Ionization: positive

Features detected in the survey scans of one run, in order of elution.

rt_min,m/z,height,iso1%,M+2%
13.20,507.326,2.3e1,-,-
13.20,493.174,2.3e1,-,-
13.21,458.242,2.5e1,-,-
13.22,141.959,2.4e1,-,-
13.22,110.016,2.2e1,-,-
13.23,436.258,2.2e1,-,-
13.23,457.233,9.1e1,-,-
13.25,458.231,2.5e1,-,-
13.27,435.250,6.7e1,29,-
13.27,184.988,4.8e1,-,-
13.27,110.019,2.2e1,-,-
13.28,338.279,7.4e1,25,-
13.28,263.238,5.8e1,-,-
13.28,869.491,3.5e1,-,-
13.29,143.962,4.5e1,-,-
13.29,515.322,2.1e1,-,-
13.29,749.429,2.5e1,-,-
13.30,491.170,6.2e1,-,-
13.32,545.386,2.6e1,-,-
13.33,145.957,2.3e1,-,-
13.35,335.260,4.2e1,-,-
13.36,141.984,3.7e1,-,-
13.37,709.455,2.1e1,-,-
13.39,917.522,3.7e1,-,-
13.39,261.218,2.6e1,-,-
13.39,473.261,2.4e1,-,-
13.40,353.272,8.5e1,-,-
13.40,917.505,3.4e1,-,-
13.40,313.270,2.9e1,-,-
13.42,140.996,3.4e1,-,-
13.42,243.884,2.4e1,-,-
13.43,335.256,4.4e1,-,-
13.43,839.495,3.3e1,-,-
13.43,509.282,2.8e1,-,-
13.45,300.979,2.5e1,-,-
13.45,531.268,2.3e1,-,-
13.45,467.261,2.1e1,-,-
13.46,448.251,7.3e1,-,-
13.47,143.961,4.2e1,-,-
13.47,491.280,3.7e1,-,-
13.48,335.261,5.0e1,-,-
13.48,536.184,3.0e1,-,-
13.48,511.734,2.3e1,-,-
13.49,1021.464,4.3e1,-,-
13.49,338.280,3.2e1,-,-
13.49,578.197,3.1e1,-,-
13.50,509.295,3.0e1,-,-
13.50,270.596,2.1e1,-,-
13.51,186.985,2.4e1,-,-
13.51,182.962,2.2e1,-,-
13.51,511.224,3.4e1,-,-
13.51,291.608,2.3e1,-,-
13.52,507.271,3.2e1,-,-
13.53,530.400,2.8e1,-,-
13.53,691.444,2.3e1,-,-
13.54,464.212,3.8e1,-,-
13.54,184.990,3.4e1,-,-
13.54,705.352,2.4e1,-,-
13.54,491.172,2.3e1,-,-
13.54,607.184,2.2e1,-,-
13.55,541.191,8.4e1,-,-
13.55,537.190,5.3e1,-,-
13.55,705.341,3.5e1,-,-
13.55,536.175,3.1e1,-,-
13.55,918.516,2.5e1,-,-
13.56,507.254,3.6e1,-,-
13.56,839.512,3.1e1,-,-
13.56,338.279,2.9e1,-,-
13.56,271.593,2.1e1,-,-
13.57,491.275,6.3e1,-,-
13.57,336.327,5.5e1,-,-
13.57,531.262,2.8e1,-,-
13.57,991.559,2.7e1,-,-
13.57,1009.501,2.1e1,-,-
13.59,300.981,2.7e1,-,-
13.59,918.530,2.5e1,-,-
13.59,492.285,2.2e1,-,-
13.59,547.400,2.0e1,-,-
13.60,578.192,5.2e1,-,-
13.60,140.997,2.8e1,-,-
13.60,1018.466,2.6e1,-,-
13.61,540.192,8.3e1,-,-
13.61,271.094,5.5e1,-,-
13.61,888.527,5.5e1,-,-
13.61,473.267,4.4e1,30,-
13.61,512.225,4.2e1,-,-
13.61,528.331,4.0e1,-,-
13.61,968.549,3.0e1,-,-
13.61,243.886,2.1e1,-,-
13.62,917.519,5.4e1,-,-
13.62,536.184,4.5e1,-,-
13.62,511.734,3.6e1,-,-
13.62,580.215,3.6e1,-,-
13.62,540.689,2.5e1,-,-
13.62,947.525,5.5e1,59,-
13.62,291.606,4.2e1,21,-
13.62,713.197,3.7e1,-,-
13.63,290.610,7.9e1,-,-
13.63,511.223,7.1e1,-,-
13.63,304.977,6.4e1,-,-
